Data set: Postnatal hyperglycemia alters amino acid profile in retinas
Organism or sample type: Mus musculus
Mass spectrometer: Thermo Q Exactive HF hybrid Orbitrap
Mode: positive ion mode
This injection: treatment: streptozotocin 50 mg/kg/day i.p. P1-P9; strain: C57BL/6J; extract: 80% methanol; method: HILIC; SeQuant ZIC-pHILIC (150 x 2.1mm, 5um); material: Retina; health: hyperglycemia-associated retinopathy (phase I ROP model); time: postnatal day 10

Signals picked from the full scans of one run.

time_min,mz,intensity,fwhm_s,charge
13.89,447.0386,9.3e4,15,1
13.89,475.2035,7.3e4,14,1
13.89,260.0763,4.7e4,11,-
13.89,88.0400,3.9e4,14,-
13.89,269.0766,3.9e4,11,-
13.89,488.1642,3.8e4,14,-
13.89,260.0526,3.8e4,14,-
13.89,278.1000,3.5e4,14,-
13.89,626.2162,3.5e4,8,-
13.91,243.0262,8.0e4,15,-
13.94,263.0871,1.9e5,17,1
13.96,431.1022,1.8e5,14,1
13.96,404.0253,1.6e5,15,1
13.96,449.0770,1.3e5,15,1
13.96,277.0176,4.4e4,15,-
13.96,453.0840,4.0e4,14,-
14.00,243.0738,1.9e5,36,-
14.00,426.0073,3.5e4,18,-
14.03,347.1671,4.9e4,19,-
14.05,104.1266,1.9e5,7,-
14.10,313.0638,1.1e5,13,1
14.10,300.8914,5.6e4,27,-
14.12,291.0819,1.4e5,13,1
14.12,262.9066,1.1e5,25,-
14.12,336.1397,6.3e4,13,-
14.12,217.9499,5.7e4,27,-
14.12,462.1940,4.1e4,11,-
14.14,104.0879,3.8e5,4,-
14.14,249.0714,1.0e5,13,-
14.14,240.9246,8.2e4,27,-
14.14,537.0988,7.3e4,14,2
14.16,105.1043,1.5e5,7,-
14.16,114.1280,1.1e5,34,-
14.16,137.9838,3.4e4,32,-
14.19,592.9344,9.6e4,27,-
14.19,290.0978,4.7e4,20,-
14.21,710.6510,6.7e4,34,-
14.21,265.0556,5.8e4,35,-
14.21,330.0726,4.9e4,48,-
14.21,183.9745,4.5e4,42,-
14.21,192.0499,4.5e4,13,-
14.21,205.1180,4.4e4,16,-
14.21,297.9162,3.9e4,24,-
14.24,621.5697,3.2e5,19,-
14.24,710.3643,2.5e5,27,-
14.24,164.9299,1.1e5,28,-
14.24,319.1608,6.7e4,15,-
14.24,239.9317,3.8e4,30,-
14.27,621.3191,4.1e5,19,-
14.27,261.0366,2.5e5,14,-
14.27,218.9840,1.0e5,45,-
14.27,592.8095,8.4e4,17,-
14.27,74.0855,6.7e4,23,-
14.27,284.1966,3.5e4,81,-
14.29,238.0376,2.8e5,13,-
14.29,621.8201,9.2e4,35,-
14.29,220.9251,8.4e4,30,-
14.29,677.3525,7.3e4,9,-
14.29,260.0196,5.2e4,12,-
14.29,594.5589,3.5e4,12,-
14.32,710.2217,4.1e5,30,-
14.32,621.0681,1.6e5,12,-
14.32,198.9431,8.8e4,33,-
14.32,593.1845,7.6e4,19,-
14.32,678.7823,7.4e4,10,-
14.32,262.8970,5.8e4,11,-
14.32,74.1085,5.2e4,45,-
14.32,993.9065,5.1e4,12,-
14.34,621.4441,3.5e5,23,-
14.34,621.1937,2.8e5,17,-
14.34,828.0900,2.1e5,31,-
14.34,593.0595,1.6e5,13,-
14.34,128.9535,1.0e5,30,-
14.34,355.0186,5.3e4,10,-
14.34,705.7947,5.0e4,11,-
14.36,593.3088,8.0e4,15,-
14.36,621.9452,7.9e4,13,-
14.36,993.5073,6.8e4,10,-
14.36,258.6624,4.6e4,17,-
14.38,710.7931,5.0e4,18,-
14.38,930.0387,3.8e4,11,-
14.41,827.9228,1.8e5,29,3
14.41,679.3529,5.3e4,23,-
14.41,844.2492,5.2e4,17,-
14.41,930.4400,4.7e4,17,-
14.41,186.9347,3.7e4,24,-
14.41,133.8413,3.5e4,26,-
14.43,88.0763,2.5e5,31,-
14.43,621.6950,2.3e5,27,-
14.43,709.6481,1.9e5,34,-
14.43,277.1026,1.8e5,14,-
14.43,103.8159,9.8e4,18,-
14.43,592.6828,6.4e4,29,-
14.43,678.9239,6.2e4,9,-
14.43,679.0664,5.3e4,25,-
14.43,148.1137,4.8e4,13,-
14.43,461.6216,4.7e4,20,-
14.43,279.2523,4.7e4,25,-
14.43,353.4251,4.6e4,25,-
14.43,212.0384,4.0e4,47,-
14.45,234.0768,2.2e5,70,-
14.45,157.0796,9.4e4,9,-
14.45,828.9254,7.1e4,17,-
14.45,755.0911,6.2e4,11,-
14.45,677.7805,5.4e4,20,-
14.45,182.0832,3.4e4,30,-
14.48,828.4243,1.9e5,27,-
14.48,484.2764,9.6e4,17,-
14.48,677.6392,9.4e4,13,-
14.48,828.7564,8.9e4,9,-
14.48,104.3997,8.8e4,23,-
14.48,827.7549,7.3e4,17,-
14.48,993.7048,7.2e4,16,-
14.48,679.2106,6.7e4,18,-
14.48,712.1298,5.9e4,16,-
14.48,226.1948,5.4e4,17,-
14.48,214.0989,4.5e4,24,-
14.48,353.4296,4.4e4,16,-
14.48,707.5034,3.4e4,10,-
14.50,262.1393,3.7e5,13,1
14.50,828.5909,1.5e5,14,-
14.50,710.5080,1.1e5,30,-
14.50,657.1231,8.2e4,12,-
14.50,484.1162,5.3e4,13,-
14.50,904.7830,5.2e4,20,-
14.50,651.1050,4.2e4,7,-
14.50,613.4345,4.2e4,10,-
14.50,930.2383,3.3e4,18,-
14.53,290.1455,3.7e5,13,1
14.53,308.0806,3.0e5,17,2
14.53,304.1612,2.3e5,13,-
14.53,103.8141,1.2e5,21,3
14.53,104.4014,1.2e5,9,-
14.53,590.0894,1.2e5,13,-
14.53,248.0762,1.1e5,13,-
14.53,844.4163,8.2e4,12,-
14.53,677.4947,7.6e4,12,-
14.53,148.0966,6.7e4,14,-
14.53,657.1491,5.5e4,11,-
14.53,724.2160,5.4e4,10,-
14.53,100.0763,5.1e4,22,-
14.55,249.0713,1.4e5,14,-
14.55,222.7973,1.0e5,11,-
14.55,594.4364,9.7e4,8,-
14.55,628.3182,5.4e4,18,-
14.55,271.0531,5.3e4,10,-
14.55,212.1511,4.2e4,36,-
14.55,78.2672,3.4e4,15,-
14.57,157.0801,7.2e4,13,-
14.57,628.3114,4.5e4,26,-
14.57,127.1059,4.1e4,21,-
14.57,279.2484,3.8e4,24,-
14.57,226.1919,3.7e4,25,-
14.62,711.1268,2.0e5,18,-
14.62,276.1550,1.1e5,13,-
14.62,733.1081,1.1e5,17,-
14.62,109.0763,9.9e4,35,-
14.62,245.0765,7.1e4,14,-
14.62,655.6351,6.1e4,12,-
14.62,619.1914,5.2e4,11,-
14.62,594.3102,4.9e4,11,-
14.62,556.1380,4.4e4,7,-
14.62,212.0397,4.3e4,24,-
14.62,285.0690,3.9e4,8,-
14.64,257.1525,9.3e4,16,-
14.64,617.8241,6.4e4,11,-
14.64,462.1942,5.5e4,14,-
14.64,461.6166,4.5e4,19,-
14.64,161.1282,4.0e4,19,-
14.66,104.1650,3.0e5,15,-
14.66,104.1456,2.5e5,12,-
14.66,240.9563,4.2e4,8,-
14.66,388.1095,3.7e4,11,-
14.66,318.8925,3.4e4,9,-
14.66,213.0937,3.3e4,8,-
14.68,592.9348,7.8e4,8,-
14.68,104.0729,7.3e4,14,-
14.68,502.0023,3.9e4,22,-
14.68,76.0764,3.4e4,40,-
14.71,466.0136,8.1e4,18,-
14.71,260.0009,7.9e4,26,-
14.71,100.0763,4.0e4,8,-
14.71,164.0080,3.4e4,11,-
14.73,239.1388,1.3e5,739,-
14.73,176.9613,9.9e4,45,-
14.73,284.1966,4.3e4,75,-
14.75,104.1843,5.8e4,9,-
14.82,292.9416,3.9e4,18,-
14.84,248.0214,2.6e5,13,-
14.84,367.9708,5.9e4,14,-
14.84,363.0152,5.6e4,13,-
14.84,593.0598,3.6e4,6,-
14.84,230.9949,3.5e4,10,-
14.86,133.0277,3.2e5,13,-
14.86,338.0301,1.9e5,18,-
14.86,137.9831,1.6e5,18,-
14.86,132.1213,3.5e4,22,-
14.86,310.0084,3.4e4,12,-
14.86,482.9652,3.4e4,13,-
14.88,252.9767,1.7e5,17,-
14.88,360.0120,3.5e4,22,-
14.90,257.9320,1.1e5,22,-
14.95,89.0716,5.3e4,26,-
14.95,382.8370,3.8e4,24,-
14.95,218.9745,3.4e4,25,-
14.97,264.0711,5.9e4,16,-
14.99,262.8875,1.9e5,25,-
14.99,104.1270,1.7e5,7,-
14.99,183.9649,1.1e5,28,-
15.01,240.9563,3.3e4,18,-
15.03,210.0607,1.7e5,20,1
15.03,164.9205,8.8e4,112,-
15.06,104.0880,1.2e5,7,-
15.06,262.8972,4.4e4,108,-
15.08,265.1114,1.1e5,41,-
15.10,230.9900,6.3e4,19,-
15.10,104.1261,5.1e4,6,-
15.13,341.0032,3.8e4,73,-
15.15,236.9980,1.9e5,37,-
15.15,606.0851,8.7e4,18,1
15.15,406.1455,7.2e4,18,1
15.17,206.1518,1.4e5,23,-
15.19,188.1155,2.3e5,15,2
15.24,260.1967,2.8e5,19,1
15.24,110.0717,1.6e5,74,-
15.26,375.2237,6.9e4,15,1
15.29,165.0880,1.8e5,70,-
15.29,338.3414,1.3e5,561,-
15.31,464.0816,2.0e5,14,1
15.31,486.0635,4.0e4,12,-
15.42,371.6043,1.0e5,13,2
15.42,330.0728,5.4e4,58,-
15.45,742.2026,3.4e4,15,1
15.59,387.1397,1.0e5,28,1
15.61,424.1020,5.0e4,15,-
15.61,399.1445,4.5e4,76,-
15.61,364.2026,3.8e4,15,2
15.68,90.0920,3.3e5,36,1
15.68,105.0428,7.9e4,111,-
15.70,183.9746,4.6e4,102,-
15.72,193.0946,3.7e4,96,-
15.75,262.9066,6.5e4,102,-
15.75,306.0752,6.0e4,15,-
15.84,301.1521,7.2e4,19,-
15.91,328.6953,3.8e4,25,2
16.02,598.0686,1.2e5,14,-
16.02,250.0378,8.5e4,21,-
16.02,130.0864,6.5e4,23,-
16.02,603.0242,6.4e4,15,-
16.02,84.0815,3.7e4,22,-
16.12,523.9983,6.0e4,43,-
16.16,204.1475,1.0e5,22,-
16.19,218.9841,7.6e4,114,-
16.21,217.9501,8.8e4,107,-
16.23,247.1399,3.3e4,24,-
16.28,203.0989,5.9e4,6,-
16.30,137.9839,1.3e5,92,-
16.30,203.2030,6.4e4,13,-
16.37,146.1652,5.6e4,93,-
16.39,142.9481,3.9e5,108,-
16.39,164.9300,2.3e5,96,-
16.39,220.9253,8.4e4,108,-
16.39,988.6489,3.6e4,21,-
16.42,239.9319,6.5e4,96,-
16.46,76.0764,1.9e5,25,-
16.46,242.9072,3.6e4,100,-
16.49,214.6469,9.0e4,22,2
16.53,162.9290,6.6e4,78,-
16.53,186.9119,5.1e4,89,-
16.55,988.5291,3.3e4,7,-
16.58,933.6682,4.3e4,24,-
16.67,202.9215,9.6e4,44,-
16.69,96.9579,5.1e4,54,-
16.72,185.1284,2.1e5,24,2
16.72,369.2494,1.7e5,25,1
16.72,203.9555,7.5e4,82,-
16.72,168.9460,7.0e4,65,-
16.72,268.8931,3.4e4,53,-
16.91,366.0403,4.1e5,26,1
16.91,464.0175,7.1e4,27,-
16.91,273.1475,6.1e4,10,-
16.91,933.7746,4.3e4,10,-
16.93,179.1283,2.3e5,25,2
16.93,357.2491,2.0e5,25,1
16.95,343.9417,6.4e4,16,-
16.95,189.1119,6.2e4,15,-
16.95,212.0383,4.2e4,18,-
16.95,933.8314,3.3e4,8,-
16.98,130.0863,8.5e4,23,-
16.98,190.1566,3.6e4,18,-
16.98,84.0814,3.4e4,23,-
17.00,184.0732,2.9e5,22,-
17.00,425.1397,2.5e5,14,1
17.00,258.0605,2.4e5,14,1
17.00,286.0553,2.4e5,14,1
17.00,687.1105,1.8e5,16,1
17.00,130.0499,1.7e5,18,-
17.00,401.0499,1.6e5,21,-
17.00,492.1822,1.2e5,14,1
17.00,240.0499,7.4e4,14,-
17.00,988.5905,5.9e4,11,-
17.00,103.0870,4.2e4,30,-
17.00,339.3448,3.7e4,331,-
17.00,681.0917,3.5e4,15,-
17.00,268.0447,3.4e4,11,-
17.03,276.0710,3.6e5,14,1
17.03,194.0446,2.9e5,14,1
17.03,986.1985,1.2e5,10,1
17.03,385.7165,7.3e4,20,-
17.03,84.0450,7.3e4,16,-
17.03,988.8271,4.1e4,7,-
17.03,284.1964,3.9e4,27,-
17.03,709.9347,3.8e4,15,-
17.05,421.1813,1.7e5,15,1
17.05,321.9751,1.1e5,14,-
17.05,681.1023,4.9e4,12,-
17.05,176.0341,3.5e4,14,-
17.07,308.0907,2.6e5,23,1
17.07,86.0607,1.2e5,37,-
17.07,148.0603,6.0e4,22,-
17.07,230.0955,5.1e4,25,-
17.07,988.7057,3.9e4,18,-
17.07,400.0541,3.5e4,12,-
17.09,100.0942,4.2e4,29,-
17.11,423.0318,8.7e4,25,-
17.11,322.1842,7.5e4,8,-
17.11,343.9456,6.2e4,10,-
17.11,445.0141,4.6e4,13,-
17.11,189.1137,4.5e4,12,-
17.11,212.0402,3.9e4,12,-
17.11,386.2185,3.4e4,15,-
17.13,161.1283,3.3e5,23,-
17.13,243.1574,2.9e5,20,2
17.13,555.1466,2.7e5,19,1
17.16,388.0222,1.4e5,28,1
17.16,257.1526,6.7e4,25,-
17.16,144.1019,5.1e4,25,-
17.16,464.0074,4.4e4,28,-
17.16,213.6389,3.6e4,17,-
17.18,234.0768,2.8e5,13,1
17.18,83.0862,8.4e4,43,-
17.18,410.0043,3.8e4,11,-
17.18,485.9994,3.7e4,11,-
17.22,250.0506,4.0e4,11,-
17.22,193.0945,3.4e4,17,-
17.25,152.0917,5.6e4,97,-
17.36,164.0668,8.2e4,510,-
17.38,142.9481,3.0e5,107,-
17.38,262.9065,3.7e4,101,-
17.41,164.9300,2.1e5,104,-
17.45,217.9500,8.2e4,108,-
17.45,220.9252,6.3e4,108,-
17.45,242.9071,3.7e4,104,-
17.52,133.0701,3.9e4,12,-
17.55,70.0659,1.0e5,28,-
17.57,155.0790,1.6e5,25,-
17.59,177.0609,5.4e4,22,-
17.61,177.0869,4.8e4,26,-
17.66,857.2710,3.4e4,8,-
17.75,659.6714,1.1e5,36,-
17.75,659.5943,7.7e4,38,-
17.75,612.6233,6.6e4,24,-
17.75,714.3928,5.3e4,29,-
17.75,857.5719,3.8e4,11,-
17.75,133.1254,3.6e4,10,-
17.78,659.9796,1.0e5,28,-
17.78,612.8379,8.1e4,10,-
17.82,659.8256,1.6e5,32,-
17.82,714.9774,1.1e5,10,-
17.82,779.7022,6.7e4,29,-
17.82,857.3708,4.1e4,28,-
17.82,779.8839,3.9e4,21,-
17.84,714.7268,1.7e5,40,-
17.84,660.0564,7.1e4,29,-
17.87,612.5526,4.8e4,14,-
17.87,857.4702,3.9e4,24,-
17.89,659.9027,1.2e5,31,-
17.89,715.0613,5.6e4,28,-
17.89,779.3367,5.5e4,21,-
17.89,659.5170,3.5e4,33,-
17.94,714.5602,1.6e5,32,-
17.94,123.0406,9.1e4,511,-
17.94,779.6105,7.6e4,39,-
17.96,612.7670,7.8e4,29,-
17.96,779.4285,6.8e4,49,-
17.98,612.6953,6.7e4,32,-
17.98,705.1398,3.8e4,39,-
17.98,612.9816,3.8e4,39,-
18.01,714.8935,1.2e5,36,-
18.01,779.5190,7.9e4,42,-
18.01,612.9100,5.9e4,26,-
18.01,183.9745,3.4e4,105,-
18.03,714.6436,2.1e5,36,-
18.03,659.7481,1.3e5,36,-
18.03,604.6211,3.4e4,10,-
18.06,255.0972,1.8e5,36,1
18.06,123.0555,1.0e5,58,-
18.06,130.0864,9.5e4,21,-
18.06,714.4761,9.1e4,35,3
18.06,164.9205,7.3e4,105,-
